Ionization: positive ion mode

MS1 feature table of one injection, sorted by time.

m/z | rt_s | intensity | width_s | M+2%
639.668 | 1046 | 2.8e1 | 4 | -
528.443 | 1046 | 2.0e1 | 3 | -
675.525 | 1046 | 1.9e1 | 4 | -
565.548 | 1046 | 4.2e1 | 11 | -
821.591 | 1046 | 4.2e1 | 7 | -
504.453 | 1046 | 1.6e1 | 4 | -
621.443 | 1046 | 1.5e1 | 3 | -
862.620 | 1047 | 4.5e1 | 3 | -
698.651 | 1047 | 3.4e1 | 8 | -
399.321 | 1047 | 2.6e1 | 4 | -
796.532 | 1047 | 2.6e1 | 4 | -
715.686 | 1047 | 2.1e1 | 5 | -
391.284 | 1047 | 2.0e1 | 4 | -
529.415 | 1047 | 2.0e1 | 5 | -
527.553 | 1047 | 1.8e1 | 4 | -
672.640 | 1047 | 4.5e1 | 5 | -
805.482 | 1047 | 4.3e1 | 3 | -
637.646 | 1047 | 3.6e1 | 5 | -
905.526 | 1047 | 3.0e1 | 4 | -
799.769 | 1047 | 2.3e1 | 5 | -
965.442 | 1047 | 2.1e1 | 3 | -
687.449 | 1047 | 1.8e1 | 4 | -
742.494 | 1047 | 1.4e1 | 7 | -
670.622 | 1048 | 3.7e1 | 7 | -
401.293 | 1048 | 3.7e1 | 4 | -
487.373 | 1048 | 3.3e1 | 4 | -
734.732 | 1048 | 2.3e1 | 3 | -
393.311 | 1048 | 1.3e1 | 3 | -
581.593 | 1048 | 4.8e1 | 4 | -
551.530 | 1048 | 4.1e1 | 4 | -
679.668 | 1048 | 3.5e1 | 4 | -
599.527 | 1048 | 3.2e1 | 3 | -
677.680 | 1048 | 3.1e1 | 4 | -
558.503 | 1048 | 2.8e1 | 11 | -
669.611 | 1048 | 2.3e1 | 5 | -
521.488 | 1048 | 2.1e1 | 3 | -
339.347 | 1048 | 1.7e1 | 3 | -
729.682 | 1048 | 1.6e1 | 5 | -
505.442 | 1048 | 1.4e1 | 7 | -
690.691 | 1049 | 4.5e1 | 4 | -
